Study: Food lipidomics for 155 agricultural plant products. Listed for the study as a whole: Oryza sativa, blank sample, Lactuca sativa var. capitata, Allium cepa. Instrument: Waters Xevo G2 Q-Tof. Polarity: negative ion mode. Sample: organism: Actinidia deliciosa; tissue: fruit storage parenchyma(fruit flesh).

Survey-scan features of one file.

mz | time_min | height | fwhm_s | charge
106.038 | 10.53 | 2.1e2 | 4 | -
144.919 | 10.53 | 1.0e2 | 2 | -
106.041 | 10.54 | 1.2e2 | 3 | -
195.813 | 10.54 | 2.6e2 | 1 | -
137.035 | 10.55 | 2.2e2 | 8 | -
134.037 | 10.55 | 1.7e2 | 2 | -
243.899 | 10.55 | 1.6e2 | 3 | -
320.713 | 10.56 | 3.0e2 | 2 | -
119.946 | 10.56 | 1.0e2 | 4 | -
107.024 | 10.57 | 1.6e2 | 1 | -
123.057 | 10.57 | 1.2e2 | 5 | -
139.008 | 10.58 | 2.0e2 | 4 | -
134.035 | 10.59 | 2.2e2 | 2 | -
144.881 | 10.59 | 3.1e2 | 5 | -
157.932 | 10.59 | 1.5e2 | 2 | -
485.280 | 10.59 | 1.4e2 | 2 | -
299.199 | 10.59 | 4.6e2 | 5 | -
133.041 | 10.60 | 1.2e2 | 2 | -
672.470 | 10.60 | 2.1e2 | 1 | -
109.037 | 10.61 | 3.7e2 | 5 | -
201.958 | 10.61 | 1.8e2 | 6 | -
124.052 | 10.61 | 1.4e2 | 2 | -
219.847 | 10.62 | 2.8e2 | 2 | -
179.858 | 10.62 | 3.5e2 | 2 | -
695.455 | 10.62 | 2.1e2 | 2 | -
106.040 | 10.62 | 1.5e2 | 2 | -
142.885 | 10.62 | 2.6e2 | 4 | -
111.006 | 10.63 | 2.6e2 | 2 | -
138.022 | 10.63 | 2.0e2 | 1 | -
669.451 | 10.63 | 2.0e2 | 1 | -
197.805 | 10.63 | 1.8e2 | 2 | -
671.462 | 10.64 | 3.6e2 | 3 | -
115.919 | 10.64 | 1.0e2 | 2 | -
182.837 | 10.64 | 1.6e2 | 2 | -
162.894 | 10.65 | 2.9e2 | 2 | -
160.894 | 10.65 | 1.1e2 | 2 | -
146.965 | 10.66 | 4.4e2 | 2 | -
156.893 | 10.66 | 2.0e2 | 2 | -
318.720 | 10.66 | 1.3e2 | 1 | -
109.040 | 10.67 | 3.9e2 | 3 | -
119.946 | 10.67 | 1.2e2 | 2 | -
672.470 | 10.67 | 1.4e2 | 3 | -
112.998 | 10.68 | 1.8e2 | 1 | -
144.880 | 10.69 | 2.0e2 | 2 | -
142.882 | 10.69 | 2.9e2 | 1 | -
219.846 | 10.69 | 4.2e2 | 2 | -
324.708 | 10.69 | 1.3e2 | 2 | -
695.474 | 10.70 | 2.2e2 | 2 | -
243.954 | 10.70 | 1.5e2 | 4 | -
122.034 | 10.70 | 2.0e2 | 2 | -
157.929 | 10.72 | 2.2e2 | 1 | -
146.876 | 10.73 | 2.0e2 | 2 | -
137.039 | 10.73 | 1.3e2 | 2 | -
127.047 | 10.73 | 1.1e2 | 2 | -
111.009 | 10.74 | 2.9e2 | 4 | -
144.884 | 10.74 | 3.3e2 | 2 | -
221.840 | 10.74 | 1.3e2 | 3 | -
144.874 | 10.75 | 1.2e2 | 2 | -
115.004 | 10.75 | 1.7e2 | 2 | -
324.714 | 10.75 | 1.6e2 | 2 | -
133.013 | 10.76 | 2.8e2 | 1 | -
106.040 | 10.76 | 2.0e2 | 5 | -
195.810 | 10.76 | 1.6e2 | 3 | -
430.626 | 10.77 | 2.0e2 | 2 | -
109.042 | 10.78 | 4.3e2 | 1 | -
124.051 | 10.78 | 1.2e2 | 3 | -
133.008 | 10.79 | 3.1e2 | 2 | -
159.978 | 10.79 | 2.9e2 | 1 | -
101.936 | 10.79 | 1.4e2 | 2 | -
164.893 | 10.79 | 1.3e2 | 1 | -
320.716 | 10.79 | 4.6e2 | 4 | -
299.204 | 10.79 | 3.7e2 | 2 | -
130.042 | 10.79 | 2.6e2 | 3 | -
219.844 | 10.79 | 2.7e2 | 3 | -
157.929 | 10.79 | 1.8e2 | 3 | -
130.038 | 10.79 | 1.2e2 | 2 | -
144.881 | 10.80 | 3.1e2 | 2 | -
180.863 | 10.80 | 1.4e2 | 2 | -
150.064 | 10.80 | 1.1e2 | 3 | -
693.451 | 10.80 | 2.7e2 | 3 | -
695.458 | 10.81 | 3.6e2 | 1 | -
221.840 | 10.81 | 2.2e2 | 1 | -
142.877 | 10.81 | 1.9e2 | 2 | -
121.040 | 10.81 | 1.8e2 | 2 | -
695.486 | 10.81 | 2.0e2 | 3 | -
344.183 | 10.81 | 1.4e2 | 2 | -
110.029 | 10.82 | 1.3e2 | 3 | -
671.463 | 10.82 | 3.9e2 | 3 | -
197.809 | 10.82 | 3.6e2 | 1 | -
322.715 | 10.83 | 4.2e2 | 3 | -
697.475 | 10.83 | 1.2e2 | 1 | -
148.052 | 10.83 | 2.1e2 | 1 | -
318.716 | 10.84 | 1.5e2 | 2 | -
115.000 | 10.84 | 1.8e2 | 2 | -
142.881 | 10.84 | 1.3e2 | 2 | -
106.043 | 10.84 | 2.1e2 | 1 | -
134.039 | 10.85 | 1.3e2 | 4 | -
146.964 | 10.86 | 2.5e2 | 2 | -
691.439 | 10.86 | 1.9e2 | 4 | -
162.896 | 10.86 | 1.6e2 | 2 | -
124.048 | 10.86 | 2.0e2 | 2 | -
222.791 | 10.86 | 1.1e2 | 2 | -
137.008 | 10.87 | 1.7e2 | 3 | -
121.041 | 10.87 | 1.6e2 | 4 | -
695.454 | 10.88 | 1.9e2 | 1 | -
137.029 | 10.89 | 1.7e2 | 1 | -
320.719 | 10.89 | 3.5e2 | 4 | -
146.879 | 10.90 | 1.4e2 | 4 | -
255.824 | 10.90 | 1.2e2 | 2 | -
121.043 | 10.91 | 2.6e2 | 2 | -
288.751 | 10.93 | 4.0e2 | 2 | -
671.460 | 10.93 | 3.3e2 | 4 | -
300.206 | 10.93 | 1.9e2 | 4 | -
195.811 | 10.93 | 2.2e2 | 2 | -
133.013 | 10.93 | 2.0e2 | 4 | -
693.445 | 10.93 | 1.3e2 | 2 | -
695.463 | 10.94 | 3.6e2 | 3 | 1
101.935 | 10.94 | 3.1e2 | 2 | -
130.037 | 10.94 | 1.5e2 | 1 | -
182.836 | 10.94 | 9.8e1 | 5 | -
146.963 | 10.94 | 3.9e2 | 2 | -
142.883 | 10.94 | 2.4e2 | 5 | -
144.879 | 10.95 | 3.8e2 | 5 | -
123.056 | 10.96 | 2.1e2 | 2 | -
221.844 | 10.96 | 2.3e2 | 2 | -
119.947 | 10.96 | 1.2e2 | 5 | -
146.966 | 10.97 | 3.8e2 | 5 | -
124.052 | 10.97 | 2.2e2 | 1 | -
485.281 | 10.97 | 1.1e2 | 2 | -
115.920 | 10.98 | 9.6e1 | 2 | -
219.847 | 10.98 | 3.4e2 | 2 | -
142.880 | 10.98 | 2.3e2 | 3 | -
139.005 | 10.98 | 2.1e2 | 3 | -
106.040 | 10.99 | 2.1e2 | 2 | -
288.753 | 11.00 | 1.5e2 | 2 | -
101.933 | 11.00 | 1.4e2 | 2 | -
148.052 | 11.01 | 1.5e2 | 2 | -
159.983 | 11.01 | 9.5e1 | 1 | -
109.034 | 11.02 | 3.9e2 | 2 | -
144.881 | 11.02 | 2.9e2 | 3 | -
142.884 | 11.02 | 2.1e2 | 5 | -
324.710 | 11.02 | 2.5e2 | 2 | -
146.882 | 11.02 | 1.1e2 | 4 | -
119.943 | 11.02 | 9.3e1 | 2 | -
162.892 | 11.03 | 3.0e2 | 2 | -
322.714 | 11.03 | 4.0e2 | 3 | -
697.476 | 11.03 | 2.4e2 | 2 | -
672.471 | 11.03 | 1.9e2 | 2 | -
133.014 | 11.04 | 3.1e2 | 2 | -
485.284 | 11.04 | 2.0e2 | 5 | -
219.847 | 11.04 | 2.3e2 | 2 | -
130.043 | 11.04 | 1.2e2 | 5 | -
299.201 | 11.05 | 4.5e2 | 6 | -
136.052 | 11.05 | 1.5e2 | 2 | -
138.016 | 11.05 | 1.4e2 | 2 | -
320.720 | 11.06 | 2.8e2 | 3 | -
111.008 | 11.06 | 4.1e2 | 3 | -
144.883 | 11.07 | 3.3e2 | 2 | -
130.992 | 11.07 | 9.4e1 | 2 | -
148.051 | 11.08 | 2.2e2 | 2 | -
119.949 | 11.08 | 1.2e2 | 2 | -
485.272 | 11.08 | 1.2e2 | 2 | -
300.205 | 11.08 | 9.9e1 | 3 | -
110.039 | 11.09 | 1.7e2 | 2 | -
255.824 | 11.09 | 2.5e2 | 3 | -
219.846 | 11.09 | 2.4e2 | 1 | -
107.025 | 11.10 | 1.3e2 | 2 | -
134.041 | 11.10 | 1.3e2 | 3 | -
142.881 | 11.10 | 3.2e2 | 1 | -
139.003 | 11.10 | 1.8e2 | 2 | -
187.941 | 11.11 | 2.8e2 | 2 | -
123.050 | 11.11 | 1.3e2 | 2 | -
672.462 | 11.11 | 2.0e2 | 3 | -
134.893 | 11.11 | 1.1e2 | 1 | -
133.014 | 11.12 | 2.7e2 | 2 | -
243.897 | 11.12 | 1.5e2 | 3 | -
101.937 | 11.12 | 1.5e2 | 3 | -
146.878 | 11.13 | 1.3e2 | 3 | -
671.464 | 11.13 | 3.8e2 | 2 | -
144.881 | 11.13 | 3.4e2 | 5 | -
162.893 | 11.13 | 1.8e2 | 2 | -
119.945 | 11.13 | 9.9e1 | 2 | -
142.884 | 11.14 | 3.8e2 | 2 | -
322.716 | 11.14 | 3.4e2 | 3 | -
197.807 | 11.14 | 1.6e2 | 2 | -
758.456 | 11.15 | 9.6e1 | 2 | -
221.838 | 11.16 | 2.7e2 | 1 | -
137.035 | 11.16 | 1.8e2 | 3 | -
123.055 | 11.16 | 2.5e2 | 2 | -
144.880 | 11.17 | 3.8e2 | 1 | -
672.460 | 11.17 | 1.4e2 | 2 | -
221.843 | 11.18 | 2.0e2 | 3 | -
320.719 | 11.19 | 4.3e2 | 2 | -
322.717 | 11.19 | 3.2e2 | 2 | -
106.039 | 11.19 | 2.4e2 | 1 | -
119.945 | 11.19 | 1.8e2 | 2 | -
125.036 | 11.19 | 1.0e2 | 2 | -
157.930 | 11.20 | 1.7e2 | 1 | -
134.894 | 11.20 | 3.7e2 | 1 | -
102.930 | 11.20 | 1.8e2 | 2 | -
110.035 | 11.20 | 1.2e2 | 2 | -
146.964 | 11.21 | 4.2e2 | 3 | -
693.466 | 11.21 | 1.3e2 | 2 | -
669.459 | 11.21 | 1.3e2 | 3 | -
144.881 | 11.22 | 4.2e2 | 1 | -
121.042 | 11.22 | 1.1e2 | 2 | -
322.710 | 11.22 | 4.1e2 | 4 | -
139.006 | 11.22 | 2.5e2 | 2 | -
111.007 | 11.23 | 1.8e2 | 2 | -
142.883 | 11.23 | 3.0e2 | 2 | -
300.209 | 11.23 | 2.4e2 | 2 | -
106.040 | 11.23 | 2.2e2 | 1 | -
127.050 | 11.23 | 1.5e2 | 6 | -
107.027 | 11.24 | 2.6e2 | 1 | -
146.876 | 11.24 | 1.7e2 | 2 | -
162.891 | 11.24 | 1.0e2 | 4 | -
101.931 | 11.25 | 3.0e2 | 2 | -
219.849 | 11.25 | 3.9e2 | 2 | -
320.717 | 11.25 | 3.1e2 | 2 | -
148.049 | 11.26 | 2.6e2 | 2 | -
110.046 | 11.26 | 1.5e2 | 1 | -
187.941 | 11.27 | 3.0e2 | 4 | -
142.879 | 11.27 | 2.9e2 | 2 | -
324.720 | 11.27 | 1.6e2 | 3 | -
182.839 | 11.28 | 2.4e2 | 4 | -
324.712 | 11.28 | 2.1e2 | 3 | -
134.898 | 11.28 | 1.7e2 | 2 | -
137.037 | 11.28 | 1.4e2 | 2 | -
195.813 | 11.29 | 2.1e2 | 5 | -
142.885 | 11.29 | 4.3e2 | 2 | -
219.847 | 11.29 | 3.9e2 | 1 | -
185.911 | 11.30 | 1.5e2 | 3 | -
131.039 | 11.30 | 1.1e2 | 2 | -
320.721 | 11.31 | 2.4e2 | 2 | -
121.039 | 11.31 | 1.4e2 | 3 | -
199.807 | 11.31 | 2.0e2 | 2 | -
197.810 | 11.31 | 1.5e2 | 2 | -
697.472 | 11.32 | 1.7e2 | 2 | -
221.841 | 11.32 | 1.7e2 | 2 | -
111.007 | 11.32 | 1.7e2 | 2 | -
148.048 | 11.32 | 1.4e2 | 2 | -
485.281 | 11.32 | 1.1e2 | 1 | -
315.196 | 11.32 | 9.8e1 | 2 | -
133.014 | 11.34 | 3.4e2 | 1 | -
137.032 | 11.34 | 1.6e2 | 1 | -
322.716 | 11.35 | 4.5e2 | 1 | -
671.476 | 11.35 | 2.9e2 | 2 | -
139.010 | 11.35 | 1.6e2 | 2 | -
111.010 | 11.35 | 3.7e2 | 1 | -
130.992 | 11.35 | 2.0e2 | 2 | -
113.001 | 11.35 | 1.5e2 | 2 | -
146.967 | 11.36 | 3.9e2 | 6 | -
695.467 | 11.36 | 2.8e2 | 2 | -
197.811 | 11.36 | 1.5e2 | 2 | -
297.984 | 11.36 | 1.4e2 | 2 | -
695.457 | 11.37 | 1.8e2 | 3 | -
697.474 | 11.37 | 2.8e2 | 2 | -
121.040 | 11.37 | 2.5e2 | 2 | -
144.880 | 11.37 | 2.8e2 | 2 | -
669.446 | 11.37 | 2.0e2 | 2 | -
148.051 | 11.37 | 1.5e2 | 2 | -
485.279 | 11.37 | 1.2e2 | 1 | -
115.007 | 11.38 | 1.1e2 | 1 | -
257.824 | 11.38 | 3.4e2 | 1 | -
195.810 | 11.38 | 2.2e2 | 2 | -
159.981 | 11.38 | 1.9e2 | 3 | -
182.836 | 11.39 | 1.5e2 | 3 | -
106.040 | 11.39 | 1.3e2 | 4 | -
123.056 | 11.39 | 1.3e2 | 1 | -
299.199 | 11.39 | 4.0e2 | 5 | -
112.997 | 11.39 | 1.1e2 | 2 | -
320.718 | 11.40 | 3.6e2 | 2 | -
671.463 | 11.40 | 3.3e2 | 5 | -
324.717 | 11.40 | 2.1e2 | 1 | -
107.028 | 11.41 | 1.2e2 | 2 | -
319.228 | 11.41 | 1.2e2 | 2 | -
286.756 | 11.41 | 1.1e2 | 2 | -
123.059 | 11.41 | 2.4e2 | 1 | -
133.017 | 11.42 | 4.5e2 | 1 | -
221.840 | 11.42 | 2.5e2 | 2 | -
144.883 | 11.43 | 3.6e2 | 2 | -
124.046 | 11.43 | 1.4e2 | 2 | -
245.948 | 11.43 | 1.7e2 | 2 | -
144.927 | 11.44 | 1.3e2 | 1 | -
324.710 | 11.44 | 1.7e2 | 2 | -
109.041 | 11.45 | 4.5e2 | 5 | -
191.019 | 11.45 | 4.0e2 | 3 | -
322.718 | 11.45 | 3.7e2 | 6 | -
288.757 | 11.45 | 1.1e2 | 1 | -
142.882 | 11.46 | 2.8e2 | 4 | -
106.042 | 11.46 | 2.7e2 | 1 | -
197.809 | 11.46 | 1.4e2 | 2 | -
319.229 | 11.47 | 2.4e2 | 2 | -
139.007 | 11.48 | 1.7e2 | 2 | -
137.034 | 11.49 | 1.2e2 | 2 | -
136.051 | 11.49 | 1.0e2 | 2 | -
146.970 | 11.50 | 3.5e2 | 2 | -
320.711 | 11.50 | 3.5e2 | 2 | -
157.930 | 11.50 | 3.5e2 | 2 | -
699.508 | 11.50 | 9.8e1 | 2 | -
144.880 | 11.51 | 5.2e2 | 2 | -
107.026 | 11.51 | 2.4e2 | 2 | -
159.978 | 11.51 | 3.1e2 | 3 | -
146.967 | 11.52 | 3.1e2 | 2 | -
219.844 | 11.52 | 2.7e2 | 4 | -
319.226 | 11.52 | 1.7e2 | 2 | -
182.837 | 11.52 | 2.5e2 | 2 | -
144.877 | 11.52 | 2.5e2 | 3 | -
695.467 | 11.52 | 3.2e2 | 4 | -
146.879 | 11.53 | 2.8e2 | 3 | -
159.891 | 11.53 | 1.2e2 | 3 | -
671.468 | 11.53 | 2.9e2 | 3 | -
320.717 | 11.54 | 4.6e2 | 4 | -
111.008 | 11.54 | 2.4e2 | 3 | -
130.042 | 11.54 | 2.1e2 | 2 | -
195.812 | 11.55 | 2.2e2 | 4 | -
322.718 | 11.55 | 4.4e2 | 2 | -
134.895 | 11.55 | 4.2e2 | 2 | -
671.455 | 11.55 | 1.7e2 | 6 | -
157.930 | 11.55 | 1.2e2 | 3 | -
121.035 | 11.55 | 2.8e2 | 1 | -
221.844 | 11.55 | 2.2e2 | 2 | -
142.885 | 11.55 | 2.1e2 | 2 | -
318.720 | 11.55 | 1.7e2 | 2 | -
231.928 | 11.57 | 1.2e2 | 1 | -
344.187 | 11.57 | 1.6e2 | 2 | -
191.019 | 11.57 | 4.5e2 | 4 | -
146.879 | 11.57 | 2.4e2 | 2 | -
133.016 | 11.57 | 1.3e2 | 2 | -
195.809 | 11.57 | 1.2e2 | 3 | -
324.713 | 11.59 | 2.0e2 | 3 | -
134.890 | 11.60 | 1.7e2 | 1 | -
322.713 | 11.60 | 4.4e2 | 3 | -
185.913 | 11.60 | 1.3e2 | 4 | -
197.808 | 11.60 | 2.8e2 | 2 | -
148.050 | 11.60 | 1.7e2 | 2 | -
293.180 | 11.60 | 1.5e2 | 1 | -
124.052 | 11.61 | 2.0e2 | 4 | -
671.464 | 11.61 | 2.6e2 | 2 | -
133.013 | 11.61 | 1.2e2 | 5 | -
221.843 | 11.62 | 3.5e2 | 3 | -
144.885 | 11.62 | 4.3e2 | 2 | -
142.883 | 11.63 | 3.5e2 | 3 | -
162.894 | 11.63 | 2.3e2 | 3 | -
195.812 | 11.63 | 1.5e2 | 2 | -
191.022 | 11.64 | 4.6e2 | 3 | -
138.018 | 11.64 | 1.9e2 | 3 | -
261.898 | 11.65 | 1.5e2 | 1 | -
148.052 | 11.65 | 1.7e2 | 2 | -
695.464 | 11.66 | 3.7e2 | 6 | -
324.716 | 11.66 | 1.9e2 | 3 | -
112.998 | 11.66 | 1.4e2 | 3 | -
150.072 | 11.66 | 9.7e1 | 2 | -
219.844 | 11.66 | 2.5e2 | 2 | -
320.722 | 11.67 | 3.8e2 | 3 | -
159.982 | 11.67 | 1.3e2 | 1 | -
144.884 | 11.67 | 3.6e2 | 2 | -
221.850 | 11.67 | 1.7e2 | 2 | -
697.487 | 11.68 | 1.3e2 | 1 | -
136.052 | 11.68 | 2.4e2 | 3 | -
124.050 | 11.68 | 1.5e2 | 2 | -
669.447 | 11.68 | 2.1e2 | 2 | -
671.463 | 11.69 | 3.1e2 | 3 | -
107.024 | 11.69 | 9.6e1 | 3 | -
195.814 | 11.70 | 2.0e2 | 2 | -
187.944 | 11.71 | 3.2e2 | 3 | -
695.457 | 11.71 | 2.5e2 | 2 | -
146.881 | 11.71 | 1.9e2 | 4 | -
134.037 | 11.71 | 3.6e2 | 2 | -
101.934 | 11.72 | 1.7e2 | 4 | -
157.931 | 11.72 | 1.1e2 | 2 | -
133.020 | 11.72 | 2.2e2 | 2 | -
221.841 | 11.72 | 2.2e2 | 2 | -
115.008 | 11.73 | 9.3e1 | 3 | -
320.715 | 11.73 | 3.1e2 | 1 | -
672.474 | 11.73 | 1.5e2 | 2 | -
299.202 | 11.73 | 5.1e2 | 1 | -
146.967 | 11.73 | 4.3e2 | 2 | -
318.722 | 11.74 | 2.3e2 | 3 | -
322.716 | 11.74 | 4.1e2 | 10 | -
159.976 | 11.74 | 1.7e2 | 1 | -
111.012 | 11.75 | 2.2e2 | 2 | -
139.008 | 11.75 | 2.1e2 | 2 | -
197.809 | 11.76 | 1.6e2 | 5 | -
243.903 | 11.76 | 1.5e2 | 2 | -
107.025 | 11.76 | 1.3e2 | 3 | -
101.935 | 11.77 | 1.9e2 | 2 | -
136.052 | 11.77 | 1.8e2 | 2 | -
123.054 | 11.77 | 2.3e2 | 4 | -
245.948 | 11.77 | 1.4e2 | 2 | -
121.032 | 11.77 | 1.0e2 | 2 | -
142.884 | 11.78 | 2.0e2 | 6 | -
324.715 | 11.78 | 3.3e2 | 2 | -
221.844 | 11.78 | 3.3e2 | 1 | -
127.054 | 11.78 | 2.7e2 | 1 | -
243.947 | 11.78 | 1.8e2 | 2 | -
115.923 | 11.78 | 1.3e2 | 3 | -
673.484 | 11.78 | 1.2e2 | 2 | -
237.873 | 11.78 | 9.9e1 | 2 | -
299.200 | 11.79 | 5.0e2 | 7 | -
